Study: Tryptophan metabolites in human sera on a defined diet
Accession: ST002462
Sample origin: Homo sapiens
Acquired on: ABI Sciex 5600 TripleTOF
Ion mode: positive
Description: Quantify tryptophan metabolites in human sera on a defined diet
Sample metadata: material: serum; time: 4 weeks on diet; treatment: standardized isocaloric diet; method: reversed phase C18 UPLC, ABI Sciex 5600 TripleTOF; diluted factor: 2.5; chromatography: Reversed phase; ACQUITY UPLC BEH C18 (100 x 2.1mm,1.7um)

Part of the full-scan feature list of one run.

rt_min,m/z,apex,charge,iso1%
12.42,255.237,1.1e3,-,-
12.42,313.235,8.4e2,-,-
12.42,373.315,7.5e2,-,-
12.42,253.166,7.1e2,-,-
12.42,171.117,6.7e2,-,-
12.50,264.221,5.3e3,-,-
12.50,242.236,4.9e3,-,-
12.50,357.318,3.7e3,1,31
12.50,225.207,6.8e2,-,-
12.54,172.186,4.9e3,-,-
12.54,276.222,1.9e3,-,-
12.54,122.106,1.2e3,-,-
12.54,457.332,8.3e2,-,-
12.54,226.205,6.8e2,-,-
12.54,219.196,6.5e2,-,-
12.57,325.233,6.1e4,-,-
12.57,285.235,4.6e4,-,-
12.57,429.296,6.1e3,1,23
12.57,469.294,5.7e3,1,22
12.57,403.338,5.4e3,1,25
12.57,381.353,3.9e3,-,-
12.57,338.303,2.3e3,1,25
12.57,327.240,1.5e3,-,-
12.57,281.201,1.2e3,-,-
12.57,316.319,1.1e3,-,-
12.57,241.204,1.1e3,-,-
12.57,298.305,7.9e2,-,-
12.61,294.274,2.5e3,1,21
12.61,342.818,1.6e3,2,45
12.61,305.192,7.5e2,-,-
12.61,223.191,6.4e2,-,-
12.65,447.311,1.0e3,-,-
12.69,257.201,1.2e3,-,-
12.73,251.152,5.2e3,-,-
12.73,209.137,4.7e3,-,-
12.73,68.016,1.2e3,-,-
12.77,483.309,5.0e3,-,-
12.77,311.215,3.4e3,-,-
12.77,229.165,3.1e3,-,-
12.77,271.217,7.9e2,-,-
12.80,443.313,4.4e3,1,29
12.80,241.205,1.6e3,-,-
12.80,378.283,7.6e2,-,-
12.84,383.283,1.8e4,1,24
12.84,343.285,1.1e4,1,15
12.84,268.254,1.1e3,-,-
12.84,308.254,8.5e2,-,-
12.88,463.285,1.6e4,-,-
12.96,395.371,2.8e3,-,-
12.96,366.268,1.3e3,-,-
13.00,296.290,1.8e3,-,-
13.00,239.186,1.2e3,-,-
13.00,356.391,9.7e2,-,-
13.03,498.332,1.3e4,1,7
13.03,457.331,1.1e4,1,25
13.03,339.251,1.0e4,-,-
13.03,256.254,1.0e4,1,18
13.03,278.239,7.1e3,-,-
13.03,299.254,6.9e3,-,-
13.03,267.185,3.5e3,-,-
13.03,475.344,2.3e3,-,-
13.03,195.157,2.1e3,-,-
13.03,298.306,1.7e3,-,-
13.03,492.371,1.4e3,-,-
13.03,171.117,1.3e3,-,-
13.03,227.187,1.1e3,-,-
13.03,295.222,9.8e2,-,-
13.03,239.225,9.2e2,-,-
13.03,425.261,7.5e2,-,-
13.03,221.212,6.8e2,-,-
13.07,497.329,1.4e4,-,-
13.07,415.257,9.4e3,-,-
13.07,437.242,8.0e3,1,34
13.11,195.120,6.2e3,1,11
13.11,167.085,4.8e3,-,-
13.11,336.287,3.9e3,-,-
13.11,342.315,3.7e3,1,21
13.11,425.301,3.4e3,-,-
13.11,314.302,1.9e3,1,19
13.11,385.301,1.7e3,1,27
13.11,371.359,8.7e2,1,16
13.11,412.824,7.7e2,-,-
13.11,491.358,7.1e2,-,-
13.11,291.187,6.8e2,-,-
13.11,357.843,6.5e2,-,-
13.15,186.203,1.2e3,-,-
13.15,249.209,1.0e3,-,-
13.19,353.232,1.4e3,-,-
13.19,381.277,8.0e2,2,34
13.19,447.324,8.0e2,-,-
13.23,457.335,1.1e3,-,-
13.23,437.348,6.8e2,-,-
13.26,380.298,1.5e4,-,-
13.26,409.388,4.6e3,-,-
13.26,397.301,2.4e3,1,24
13.26,339.251,1.7e3,-,-
13.30,471.349,5.1e3,1,36
13.30,489.361,3.0e3,1,31
13.34,257.201,5.5e4,-,-
13.34,54.011,1.6e4,-,-
13.34,279.187,1.1e4,-,-
13.34,278.277,8.4e3,-,-
13.34,318.275,6.0e3,1,20
13.34,171.117,2.4e3,-,-
13.34,398.259,2.0e3,-,-
13.34,461.342,1.7e3,-,-
13.34,239.189,1.4e3,-,-
13.34,125.107,1.0e3,-,-
13.34,261.249,9.9e2,-,-
13.34,423.247,9.0e2,-,-
13.34,401.262,6.8e2,-,-
13.38,475.378,2.1e3,-,-
13.38,411.817,9.5e2,-,-
13.42,275.191,2.2e3,-,-
13.42,353.269,2.2e3,-,-
13.42,476.351,2.2e3,2,38
13.42,60.048,1.9e3,-,-
13.42,313.271,1.6e3,-,-
13.42,498.368,1.3e3,2,47
13.42,392.355,8.2e2,-,-
13.42,443.343,8.2e2,-,-
13.42,352.359,8.2e2,-,-
13.42,421.328,7.4e2,-,-
13.42,473.872,7.2e2,2,47
13.46,431.347,2.2e3,-,-
13.46,270.271,1.9e3,-,-
13.46,429.841,1.3e3,2,41
13.46,357.340,1.2e3,-,-
13.46,292.256,1.0e3,-,-
13.46,480.360,9.4e2,-,-
13.46,379.290,7.8e2,-,-
13.46,271.292,7.5e2,1,19
13.46,261.175,6.5e2,-,-
13.49,432.318,2.0e3,2,74
13.49,294.274,1.9e3,-,-
13.49,454.335,1.8e3,2,60
13.49,316.258,1.7e3,-,-
13.49,410.303,1.6e3,1,29
13.49,388.287,1.2e3,-,-
13.49,334.270,1.0e3,-,-
13.49,281.277,9.8e2,-,-
13.53,485.365,4.3e4,1,27
13.53,413.183,2.2e3,-,-
13.53,271.234,1.8e3,-,-
13.53,414.316,1.1e3,-,-
13.57,494.379,1.9e4,1,25
13.57,280.293,1.1e4,1,28
13.57,320.290,7.8e3,1,24
13.57,293.242,2.2e3,-,-
13.57,263.264,2.2e3,1,24
13.57,307.296,1.7e3,1,25
13.57,275.229,1.5e3,-,-
13.57,229.166,1.2e3,-,-
13.57,415.278,1.1e3,-,-
13.57,333.240,8.5e2,-,-
13.57,451.318,7.8e2,-,-
13.57,245.251,7.6e2,-,-
13.61,353.269,1.1e3,-,-
13.61,412.318,7.0e2,-,-
13.65,200.221,1.7e3,-,-
13.69,453.333,1.6e3,-,-
13.72,482.378,1.5e4,-,-
13.72,228.218,5.9e3,1,13
13.72,244.215,3.3e3,1,18
13.72,461.344,3.1e3,2,54
13.72,226.203,2.2e3,1,17
13.72,483.861,1.3e3,-,-
13.72,458.866,1.3e3,-,-
13.72,480.880,1.1e3,2,53
13.72,450.350,1.1e3,2,43
13.72,211.190,1.0e3,-,-
13.72,250.203,9.5e2,-,-
13.72,209.173,9.0e2,-,-
13.72,193.177,6.8e2,-,-
13.72,227.187,6.7e2,-,-
13.76,408.354,4.9e3,1,25
13.76,439.328,2.7e3,2,38
13.76,257.252,1.3e3,-,-
13.76,221.196,1.1e3,-,-
13.76,295.294,1.1e3,-,-
13.76,472.366,8.1e2,2,62
13.76,327.114,8.0e2,-,-
13.76,428.335,7.6e2,-,-
13.80,478.347,1.5e4,-,-
13.80,279.678,1.0e3,-,-
13.80,237.208,7.9e2,-,-
13.84,499.383,3.0e3,-,-
13.84,415.367,6.8e2,-,-
13.88,489.395,1.4e3,-,-
13.88,417.311,1.3e3,2,48
13.92,369.392,2.9e4,1,36
13.92,413.313,3.9e3,-,-
13.92,395.296,1.6e3,2,36
13.92,471.345,8.6e2,3,53
13.92,373.281,7.5e2,1,19
13.95,496.395,3.7e4,-,-
13.95,498.400,1.8e3,-,-
13.95,277.245,1.7e3,-,-
13.95,295.258,1.3e3,-,-
13.95,278.277,7.1e2,-,-
13.99,296.290,9.7e3,1,24
13.99,318.275,8.5e3,1,24
13.99,490.368,3.0e3,2,49
13.99,239.188,1.7e3,-,-
13.99,487.891,1.1e3,2,66
13.99,479.377,1.1e3,2,60
13.99,279.261,9.2e2,-,-
14.03,367.286,3.0e3,-,-
14.03,235.193,1.8e3,-,-
14.03,432.367,1.2e3,1,19
14.03,457.359,1.2e3,2,41
14.03,465.874,1.2e3,2,60
14.07,451.281,5.0e3,-,-
14.07,468.352,2.9e3,2,47
14.07,427.315,1.6e3,-,-
14.11,446.336,2.4e3,2,46
14.11,435.342,8.6e2,2,40
14.11,443.858,8.4e2,2,62
14.15,496.394,3.1e5,-,-
14.15,497.397,1.7e5,1,24
14.15,478.382,3.9e3,-,-
14.15,459.345,1.6e3,-,-
14.26,401.332,1.5e3,-,-
14.26,402.305,1.4e3,2,43
14.26,424.321,1.2e3,2,55
14.26,281.277,8.8e2,1,23
14.26,432.316,6.9e2,-,-
14.30,465.298,4.6e3,-,-
14.30,443.314,2.2e3,-,-
14.30,391.399,9.0e2,1,26
14.34,335.162,1.6e4,1,20
14.34,313.177,2.8e3,-,-
14.34,303.264,2.7e3,-,-
14.34,149.037,2.5e3,-,-
14.34,205.106,2.5e3,1,17
14.34,91.061,1.3e3,-,-
14.38,497.377,1.8e3,2,50
14.38,219.196,1.3e3,1,16
14.38,494.899,8.4e2,2,50
14.41,284.325,2.1e4,1,19
14.41,280.685,1.7e3,-,-
14.41,486.384,7.2e2,2,53
14.45,480.399,1.0e4,1,28
14.45,320.291,5.4e3,-,-
14.45,482.414,5.2e3,-,-
14.45,298.305,4.5e3,1,22
14.45,280.293,3.4e3,1,28
14.45,475.359,1.5e3,2,53
14.45,438.347,1.3e3,1,40
14.49,475.362,1.8e3,2,45
14.49,472.883,7.2e2,2,85
14.49,464.367,6.8e2,2,38
14.53,445.345,2.0e4,-,-
14.53,467.330,3.8e3,-,-
14.53,301.174,3.5e3,1,18
14.53,308.328,1.2e3,1,25
14.53,348.326,7.7e2,-,-
14.57,453.347,1.4e3,2,48
14.57,297.274,6.8e2,-,-
14.61,257.275,1.2e3,1,17
14.72,352.285,7.2e3,1,20
14.72,214.202,6.5e3,-,-
14.72,212.186,4.8e3,-,-
14.72,236.186,2.1e3,-,-
14.72,177.145,1.4e3,-,-
14.72,350.269,8.5e2,1,34
14.72,159.131,6.6e2,-,-
14.80,479.316,3.2e3,-,-
14.80,457.332,1.8e3,-,-
14.80,200.184,9.7e2,-,-
14.87,228.255,6.6e3,-,-
14.87,324.325,9.8e2,1,25
14.87,346.309,6.7e2,-,-
14.91,214.201,6.4e3,-,-
14.91,230.198,3.6e3,-,-
14.91,252.183,2.0e3,-,-
14.91,197.173,1.7e3,-,-
14.91,213.169,1.3e3,-,-
14.91,208.186,1.1e3,-,-
14.91,179.160,7.9e2,-,-
14.91,235.179,7.8e2,-,-
14.95,451.216,9.1e2,-,-
14.95,283.255,7.0e2,-,-
14.99,352.284,1.3e4,1,38
14.99,306.273,4.9e3,1,24
14.99,350.270,3.5e3,-,-
14.99,172.149,3.5e3,-,-
14.99,312.287,2.9e3,-,-
14.99,375.363,1.7e3,1,22
14.99,109.109,1.4e3,-,-
14.99,222.168,1.3e3,-,-
14.99,166.134,1.3e3,-,-
14.99,183.156,1.1e3,-,-
14.99,485.365,8.8e2,-,-
14.99,163.126,7.0e2,-,-
14.99,294.275,7.0e2,-,-
14.99,407.286,6.6e2,-,-
15.03,482.371,8.5e2,2,46
15.18,493.334,2.2e3,-,-
15.18,471.348,1.2e3,-,-
15.22,278.277,1.4e3,-,-
15.22,478.384,1.2e3,-,-
15.22,425.329,8.1e2,-,-
15.22,284.290,6.8e2,-,-
15.26,352.284,1.1e4,1,19
15.26,172.149,9.5e3,-,-
15.26,254.275,7.4e3,-,-
15.26,155.121,7.4e3,-,-
15.26,194.133,4.9e3,1,11
15.26,109.110,4.3e3,-,-
15.26,165.127,2.8e3,-,-
15.26,306.273,2.8e3,-,-
15.26,171.118,2.0e3,-,-
15.26,375.363,8.2e2,-,-
15.26,312.286,7.8e2,-,-
15.30,410.809,2.4e3,2,39
15.30,409.305,2.1e3,-,-
15.30,293.315,1.7e3,1,26
15.30,479.389,1.2e3,-,-
15.30,184.089,1.2e3,-,-
15.30,321.275,9.1e2,-,-
15.30,257.201,7.0e2,-,-
15.33,310.344,3.6e4,1,32
15.33,333.315,6.5e2,-,-
15.37,312.358,4.7e3,-,-
15.37,315.209,1.1e3,1,27
15.37,416.363,9.7e2,1,34
15.45,482.380,4.0e3,-,-
15.45,309.236,1.6e3,-,-
15.49,254.275,2.6e3,1,18
15.53,313.363,9.8e2,1,15
15.56,385.336,6.7e2,-,-
15.60,473.398,1.4e3,1,24
15.60,429.367,1.3e3,1,25
15.68,451.215,1.1e3,-,-
15.72,283.293,1.4e4,1,21
15.72,265.280,1.1e4,1,20
15.72,247.268,2.1e3,1,22
15.76,469.441,2.5e3,1,32
15.76,491.426,1.8e3,1,28
15.76,414.316,1.2e3,-,-
15.76,471.184,8.9e2,-,-
15.79,280.293,2.6e4,-,-
15.79,336.363,9.1e3,1,25
15.79,376.360,4.6e3,1,29
15.79,449.199,3.1e3,1,19
15.79,485.366,1.1e3,1,33
15.91,398.385,1.1e3,-,-
15.91,285.309,7.9e2,1,19
15.95,56.052,1.7e3,-,-
15.95,67.033,7.6e2,-,-
15.95,466.381,7.1e2,-,-
16.02,280.293,3.7e4,1,20
16.02,263.264,3.9e3,1,21
16.02,302.278,1.3e3,1,21
16.10,245.251,1.1e3,1,21
16.14,310.344,3.1e3,1,25
16.25,352.359,4.3e3,1,23
16.25,374.344,2.7e3,1,26
16.25,380.319,1.1e3,-,-
16.25,255.223,8.4e2,-,-
16.25,228.218,8.4e2,-,-
16.37,303.264,1.3e3,-,-
16.37,283.293,7.1e2,1,20
16.45,397.378,1.3e3,-,-
16.45,370.351,1.0e3,2,55
16.45,265.280,6.9e2,1,19
16.48,336.316,4.0e3,2,48
16.48,380.320,3.6e3,1,23
16.48,200.184,2.1e3,-,-
16.48,198.168,1.3e3,-,-
16.48,183.155,8.3e2,-,-
16.56,397.880,6.6e2,-,-
16.64,279.262,7.2e3,1,21
16.64,228.219,7.2e2,-,-
16.68,437.336,1.9e3,-,-
16.71,357.289,7.4e2,2,37
16.71,399.353,7.3e2,1,23
16.75,338.378,2.5e4,1,25
16.75,336.362,1.9e3,1,29
16.75,340.391,1.7e3,-,-
16.75,487.416,1.6e3,1,32
16.75,443.384,1.2e3,1,35
16.75,474.521,7.8e2,1,40
16.79,329.809,1.8e4,1,1
16.79,329.307,1.0e4,1,13
16.79,184.091,1.5e3,-,-
16.83,393.338,8.5e2,-,-
16.87,256.289,1.1e5,1,21
16.87,380.319,1.7e3,1,28
16.87,255.483,9.2e2,-,-
16.91,200.184,1.2e3,-,-
16.91,216.181,7.2e2,-,-
17.02,356.835,9.5e2,-,-
17.06,149.036,2.1e3,1,9
17.06,279.188,1.9e3,-,-
17.10,413.312,2.1e4,1,32
17.10,391.328,1.2e4,1,30
17.14,261.176,1.4e3,1,19
17.14,436.391,9.1e2,1,37
